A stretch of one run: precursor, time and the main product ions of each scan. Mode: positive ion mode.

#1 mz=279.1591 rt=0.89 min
149.023 100
220.972 5
239.920 4

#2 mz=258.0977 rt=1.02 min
135.181 13
167.934 12
183.117 26
185.776 27
195.229 13
197.099 8
197.968 15
199.905 14
216.186 42
217.183 14
220.209 6
222.125 23
223.107 16
228.038 32
237.902 30
241.184 100

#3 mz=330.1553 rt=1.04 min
164.938 15
186.126 55
198.915 16
207.171 27
211.139 100
229.811 18
233.153 19
241.084 31
244.896 37
250.952 20
266.290 16
270.777 41
272.109 34
285.191 30
286.031 15
302.359 20
311.684 38
313.215 45

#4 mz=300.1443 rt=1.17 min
140.985 12
157.938 10
168.116 37
179.867 7
199.192 27
200.113 8
214.886 17
217.886 12
228.195 29
240.148 13
240.885 16
242.043 16
256.194 35
258.039 21
259.047 15
268.233 14
282.063 93
283.119 100

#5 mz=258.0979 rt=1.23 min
105.145 23
118.928 5
162.192 7
171.061 13
172.927 10
186.023 22
187.104 8
190.056 7
198.205 30
216.985 17
229.162 9
232.073 18
235.218 6
240.171 90
241.158 100
241.775 12
249.793 5

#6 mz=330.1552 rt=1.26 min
165.018 21
186.144 37
210.955 100
213.057 28
228.959 25
244.933 100
248.107 20
254.066 22
256.211 31
270.028 20
270.961 51
272.179 55
272.983 24
286.225 23
287.280 20
288.062 19
312.355 57
313.223 60

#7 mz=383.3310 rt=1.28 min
107.028 8
157.082 7
163.124 7
164.988 7
175.137 13
211.120 8
229.141 7
247.258 13
284.841 43
298.800 12
301.257 8
322.947 22
325.119 15
338.940 7
347.025 8
355.355 15
365.104 100
366.121 23

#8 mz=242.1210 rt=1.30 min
106.079 10
144.114 18
156.941 18
169.107 9
182.058 27
183.083 14
188.085 14
194.078 26
196.188 19
196.951 9
197.994 13
200.066 13
207.177 64
209.846 14
214.071 11
215.828 10
224.207 100
225.269 65

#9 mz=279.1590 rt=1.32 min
149.023 100

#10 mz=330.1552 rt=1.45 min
129.025 14
175.215 15
186.215 95
187.187 12
210.116 10
210.978 100
241.144 14
244.980 79
252.269 34
254.164 21
255.206 15
257.098 11
269.981 38
270.978 12
272.228 14
288.188 12
312.165 57
313.202 55

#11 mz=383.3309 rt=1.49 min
157.129 7
201.245 8
239.184 7
251.126 7
253.225 9
271.305 11
284.982 27
297.982 8
298.923 13
322.945 22
323.960 9
324.958 7
327.197 9
339.136 8
340.924 9
347.056 8
365.292 100
366.325 13

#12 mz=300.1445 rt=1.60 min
107.926 4
152.180 9
169.061 8
214.941 7
223.083 8
224.241 10
226.222 4
241.219 25
242.083 7
253.173 5
254.269 8
257.217 4
258.067 6
259.029 4
264.304 4
265.286 11
280.106 4
283.301 100

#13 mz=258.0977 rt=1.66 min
119.009 10
149.097 12
183.172 9
195.053 18
197.130 11
198.175 35
205.962 11
212.179 10
213.229 14
215.033 11
216.066 64
217.109 17
218.019 10
232.015 9
239.017 11
240.253 100
241.086 72
243.104 15

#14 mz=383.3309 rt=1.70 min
81.103 10
135.156 9
145.114 6
165.125 6
239.198 7
285.046 20
295.165 6
298.048 6
298.987 12
301.087 7
322.933 24
324.000 8
325.118 14
327.285 11
341.004 7
346.970 14
365.165 100
366.257 14

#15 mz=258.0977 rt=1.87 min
135.181 10
155.027 4
172.047 5
174.104 6
181.127 18
184.116 8
199.216 6
213.224 10
216.949 13
239.225 8
240.016 54
241.222 100
249.093 29

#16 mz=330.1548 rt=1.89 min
129.031 24
186.098 50
187.150 24
209.128 16
211.042 100
244.996 56
246.761 13
248.116 15
267.038 17
269.104 13
270.166 65
270.983 35
272.190 50
284.165 14
286.106 16
288.935 22
311.683 30
313.229 68

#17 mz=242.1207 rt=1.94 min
135.114 13
157.105 7
158.163 20
160.178 24
169.973 5
181.173 14
182.106 60
182.818 6
185.161 6
197.109 39
198.105 36
199.095 7
200.990 28
208.068 7
210.114 8
224.146 100
225.141 69

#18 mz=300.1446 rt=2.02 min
119.093 10
128.086 6
189.061 10
199.175 12
215.088 10
217.897 5
227.126 13
239.183 9
240.211 12
241.997 70
243.278 11
253.298 12
254.109 8
265.085 15
266.714 5
281.977 83
283.097 100

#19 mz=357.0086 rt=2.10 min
241.007 6
247.109 12
266.996 6
268.054 5
294.107 6
294.970 45
295.980 8
296.995 52
310.010 16
310.975 100
311.966 16
313.008 27
338.048 24
339.002 70

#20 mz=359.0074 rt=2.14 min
242.913 7
247.141 18
251.981 4
254.911 8
296.034 9
297.017 40
298.117 24
298.926 57
300.149 4
311.072 5
311.991 44
312.936 100
314.010 8
315.038 21
339.313 14
340.049 27
340.989 91
342.121 8

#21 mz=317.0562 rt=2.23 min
271.039 100
273.187 5
287.874 5
289.047 34
298.182 17
299.056 87
300.043 5
317.053 86

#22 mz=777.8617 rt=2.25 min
558.832 51
631.881 5
686.740 22
704.748 25
759.815 100

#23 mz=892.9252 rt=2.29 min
114.066 4
116.070 100
386.982 4
531.899 10
541.883 11
558.886 30
686.798 5

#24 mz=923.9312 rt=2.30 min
613.447 6
657.086 5
777.314 14
777.926 100
779.053 5
905.898 15

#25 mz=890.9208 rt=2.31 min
668.287 5
700.479 6
737.028 7
764.919 6
777.922 100
778.822 7
832.906 5
845.116 7
847.320 7
854.521 7
872.467 15
873.640 8

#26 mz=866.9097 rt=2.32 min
386.982 18
413.970 9
430.973 9
485.833 5
531.898 38
540.875 7
541.883 43
558.885 100
686.798 14

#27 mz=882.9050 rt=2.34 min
386.983 19
413.970 8
430.973 7
485.833 5
531.899 35
540.876 7
541.883 42
558.886 100
686.798 13

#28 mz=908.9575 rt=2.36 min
132.077 14
132.102 5
386.983 18
413.970 9
430.974 7
485.833 5
531.899 35
540.875 7
541.883 43
558.886 100
686.799 14

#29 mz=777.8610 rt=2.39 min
558.865 49
686.701 24
704.793 28
759.804 100

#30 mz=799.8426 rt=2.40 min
412.962 3
413.971 35
502.009 2
505.034 2
514.861 2
540.875 5
558.888 2
601.925 2
627.907 3
649.948 3
671.931 16
753.837 4
799.843 100

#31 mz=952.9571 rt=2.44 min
483.345 4
777.921 13
799.849 5
807.214 5
909.899 5
935.048 24
936.006 100

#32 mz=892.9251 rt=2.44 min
116.070 100
531.899 10
541.884 9
558.886 31
686.798 5

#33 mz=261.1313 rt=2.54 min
132.101 21
149.931 4
173.104 9
175.116 7
179.136 26
183.137 15
194.147 5
197.103 5
201.044 20
203.092 10
205.226 5
206.241 8
214.135 5
217.116 18
219.236 17
229.052 38
233.210 8
243.162 100

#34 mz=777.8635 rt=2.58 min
523.972 4
558.840 51
631.858 5
686.753 20
704.792 24
759.841 100

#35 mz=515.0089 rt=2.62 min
104.992 33
186.995 100
268.999 51

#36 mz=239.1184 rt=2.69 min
89.075 34
133.060 100
151.196 7
157.143 7
163.207 6
177.199 29
194.144 7
195.149 14
207.123 15
221.140 23
222.078 10
239.118 14

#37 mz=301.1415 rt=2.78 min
139.174 13
219.105 6
229.262 11
241.170 65
242.210 14
245.069 13
255.182 20
257.193 11
269.081 9
282.348 20
283.174 100
284.154 23

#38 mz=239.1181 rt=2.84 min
123.089 8
133.133 79
145.172 9
156.087 14
163.087 8
181.036 17
194.134 100
195.199 70
199.027 10
207.138 9
221.268 57
222.274 10

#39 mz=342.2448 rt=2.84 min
164.930 6
239.118 21
240.122 93
241.125 100
342.244 14

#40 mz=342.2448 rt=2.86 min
239.125 37
240.103 100
241.082 22

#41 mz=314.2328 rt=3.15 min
85.021 26
153.154 7
255.188 100
296.251 5
297.275 5

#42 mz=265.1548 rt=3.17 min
59.069 7
97.133 7
109.102 5
135.093 11
144.122 30
151.145 11
163.191 4
165.168 7
167.154 5
191.198 10
204.971 13
206.215 95
207.199 13
219.072 7
232.912 6
247.255 100
248.192 5

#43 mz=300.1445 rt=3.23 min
99.078 7
180.103 4
212.096 4
218.147 4
237.834 10
239.991 7
241.028 27
244.916 8
254.229 8
258.964 15
259.969 6
281.167 6
282.128 48
283.151 100

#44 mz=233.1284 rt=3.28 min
58.018 29
135.012 8
148.177 100
162.156 8
173.077 12
175.194 20
177.176 7
187.175 17
189.210 9
197.190 6
205.051 19
215.068 71

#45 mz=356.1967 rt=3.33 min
239.114 100
295.185 4
324.128 10
338.262 4
339.258 11

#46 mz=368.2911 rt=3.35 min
128.954 100
164.929 30
174.917 7
194.115 32
224.124 18
249.908 8
260.880 38
266.877 23
277.999 8
328.849 10
355.708 8

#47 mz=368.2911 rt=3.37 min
147.009 13
224.179 22
263.018 16
278.939 15
283.087 22
286.989 25
292.281 16
308.112 32
310.243 24
311.290 20
323.938 71
326.103 17
332.196 36
333.114 22
336.286 20
350.065 100
351.136 39
360.041 19

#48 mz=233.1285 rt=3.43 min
58.087 6
135.116 7
148.173 100
149.104 6
173.105 4
175.109 10
189.080 11
205.211 9
215.104 21

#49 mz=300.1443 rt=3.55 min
81.113 10
123.089 6
158.166 8
170.970 6
180.988 6
200.102 9
214.857 8
241.059 14
242.139 20
245.118 7
254.094 15
255.218 20
257.188 9
264.168 7
268.254 6
272.064 11
282.249 50
283.196 100

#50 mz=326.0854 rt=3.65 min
151.124 7
152.100 6
168.205 9
170.215 7
181.127 13
209.164 7
210.097 6
211.200 12
240.975 6
250.122 6
267.054 18
268.131 14
280.270 21
281.232 15
290.250 25
307.313 52
308.191 100
309.208 35

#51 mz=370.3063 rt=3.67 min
147.025 17
149.194 15
161.155 14
163.196 10
189.190 13
233.294 13
243.166 16
244.242 18
273.115 14
285.002 26
287.329 12
288.340 19
306.869 14
310.011 15
311.100 16
334.222 100
352.181 30
353.004 25

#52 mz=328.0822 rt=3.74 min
111.138 5
199.140 6
240.189 5
243.063 12
251.076 10
251.947 31
253.174 18
255.253 100
256.166 33
282.163 6
283.212 12
284.259 8
286.694 10
295.205 5
309.318 63
310.304 81
311.133 28
312.267 6

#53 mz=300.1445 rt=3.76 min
80.916 6
138.122 6
175.113 5
200.211 5
211.222 6
228.174 8
237.214 4
239.111 4
240.114 12
242.157 6
255.236 7
256.741 15
264.291 7
281.731 33
282.820 100
298.096 6

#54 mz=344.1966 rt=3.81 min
90.899 13
90.901 14
95.944 13
128.953 47
155.841 14
158.844 15
186.911 16
191.025 17
199.133 25
200.136 29
223.951 14
262.898 100
280.909 26
281.312 16
284.194 98
285.211 34

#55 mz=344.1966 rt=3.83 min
85.052 17
157.037 9
200.055 6
229.094 7
271.223 9
272.248 35
281.208 8
284.189 49
285.051 39
286.174 100
287.312 12
299.010 6
300.110 11
309.198 8
312.230 8
326.175 64
327.220 71
327.873 9

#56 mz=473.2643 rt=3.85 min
353.180 17
357.323 19
375.174 12
383.107 12
388.136 20
391.118 12
411.147 12
412.890 40
413.757 14
414.787 20
415.455 45
416.402 14
428.435 13
437.203 65
437.900 13
441.467 12
455.350 100
456.351 20

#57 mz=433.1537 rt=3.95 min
215.144 10
222.974 9
244.953 14
271.282 6
279.009 33
320.944 39
335.102 29
376.997 100
397.268 8
414.305 7
415.227 16
416.204 5

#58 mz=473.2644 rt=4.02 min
353.178 14
357.200 22
363.419 6
374.968 7
385.325 8
387.848 33
409.430 26
413.125 38
414.279 21
415.315 29
417.263 14
428.932 18
435.095 8
437.282 100
446.013 9
454.384 32
455.331 69
456.349 16

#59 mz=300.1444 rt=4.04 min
282.263 19
283.253 91
300.143 100

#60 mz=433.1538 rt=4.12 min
159.042 5
215.202 11
223.090 11
244.950 14
271.096 6
279.051 34
321.002 38
335.127 30
377.049 100
397.240 6
414.398 5
415.252 12
416.227 4

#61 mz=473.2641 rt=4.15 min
285.027 14
353.100 23
357.129 30
375.104 24
388.374 15
412.260 25
413.032 54
415.082 82
416.030 15
417.407 26
436.493 21
437.358 82
444.539 19
454.446 42
455.171 100
456.315 53
464.731 22
473.265 43

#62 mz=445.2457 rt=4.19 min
122.879 17
128.952 36
164.921 24
182.024 16
183.117 16
202.964 23
216.173 17
300.148 26
324.346 15
328.053 20
334.051 19
341.021 37
346.915 21
359.026 18
382.674 15
445.243 100

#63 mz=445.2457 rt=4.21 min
253.094 6
271.330 6
315.303 8
333.089 10
341.181 6
346.879 7
360.098 8
360.871 7
384.937 26
387.107 12
388.188 9
399.226 7
400.034 5
409.149 26
427.172 56
428.991 100
435.722 5
436.809 5

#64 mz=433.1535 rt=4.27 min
215.125 7
223.072 8
244.977 8
279.148 22
320.937 41
322.887 7
335.160 23
372.848 6
377.134 100
379.334 9
387.215 5
388.247 22
396.353 8
397.262 33
414.282 15
415.280 49
416.182 12
433.152 40

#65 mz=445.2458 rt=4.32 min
96.881 17
115.933 13
128.954 34
150.985 14
152.878 14
183.054 15
220.973 19
251.940 16
287.089 16
300.144 19
341.017 28
346.914 18
382.792 16
398.297 15
417.387 16
427.323 26
445.243 100

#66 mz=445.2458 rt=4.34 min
315.209 7
329.375 5
333.173 15
341.068 4
360.017 7
360.848 8
362.986 18
385.014 17
386.058 6
386.971 16
389.237 4
402.714 7
407.189 4
409.144 12
427.175 50
429.032 100

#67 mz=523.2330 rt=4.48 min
226.018 12
316.274 10
335.245 12
362.803 19
425.338 12
437.949 18
438.874 32
441.076 26
447.321 100
460.936 16
463.216 79
465.264 77
481.247 11
485.100 9
487.233 14
496.885 9
504.438 85
505.353 70

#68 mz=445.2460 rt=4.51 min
197.104 5
202.918 11
315.230 6
333.166 29
343.186 10
347.136 7
362.828 14
381.828 5
385.255 8
386.929 15
399.378 6
401.160 6
403.237 8
409.453 9
426.732 14
427.348 67
429.025 100
436.311 36

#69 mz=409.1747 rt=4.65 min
133.164 8
176.978 15
264.939 6
283.264 15
307.128 15
321.154 12
323.300 6
325.081 9
327.022 13
346.005 13
348.995 28
350.070 6
351.097 35
356.430 7
365.150 7
390.353 50
391.256 100
392.268 26

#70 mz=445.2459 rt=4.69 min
313.248 5
315.139 5
332.994 21
347.041 6
360.353 10
362.937 8
385.082 20
386.141 9
386.924 16
389.207 6
391.309 5
399.447 9
409.376 11
427.130 74
428.164 13
429.076 100
436.161 29
436.906 27

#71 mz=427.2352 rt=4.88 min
111.126 6
129.070 22
185.021 67
203.147 31
269.156 62
287.187 18
297.191 30
315.247 100
328.881 7
341.850 8
345.239 8
366.652 6
367.350 12
369.136 11
391.132 7
408.672 14
409.314 72
410.291 93

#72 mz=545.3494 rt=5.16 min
249.888 77
318.198 39
365.352 24
481.974 37
484.480 25
485.140 72
487.160 34
495.464 89
496.462 27
498.552 28
499.494 100
500.744 45
509.061 81
510.281 27
527.192 87
528.294 51
536.233 63
536.906 53

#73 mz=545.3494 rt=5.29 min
249.865 67
265.230 14
371.116 16
433.216 27
447.148 16
459.963 15
462.548 34
485.010 100
486.715 44
487.336 31
489.192 16
508.822 17
510.443 26
526.370 43
527.279 84
528.278 15
529.168 15
536.076 20

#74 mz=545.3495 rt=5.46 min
247.912 16
289.130 13
325.143 18
335.732 15
396.867 13
398.302 22
444.436 16
447.377 18
459.506 32
462.455 14
485.330 40
487.281 24
489.278 16
499.263 13
502.092 17
512.852 23
527.106 100
528.255 16

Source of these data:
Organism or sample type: Homo sapiens
Preparation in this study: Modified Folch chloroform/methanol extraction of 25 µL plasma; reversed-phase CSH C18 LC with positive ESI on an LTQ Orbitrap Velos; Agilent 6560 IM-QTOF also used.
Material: plasma
Method: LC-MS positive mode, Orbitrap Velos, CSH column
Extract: modified Folch chloroform/methanol
Project: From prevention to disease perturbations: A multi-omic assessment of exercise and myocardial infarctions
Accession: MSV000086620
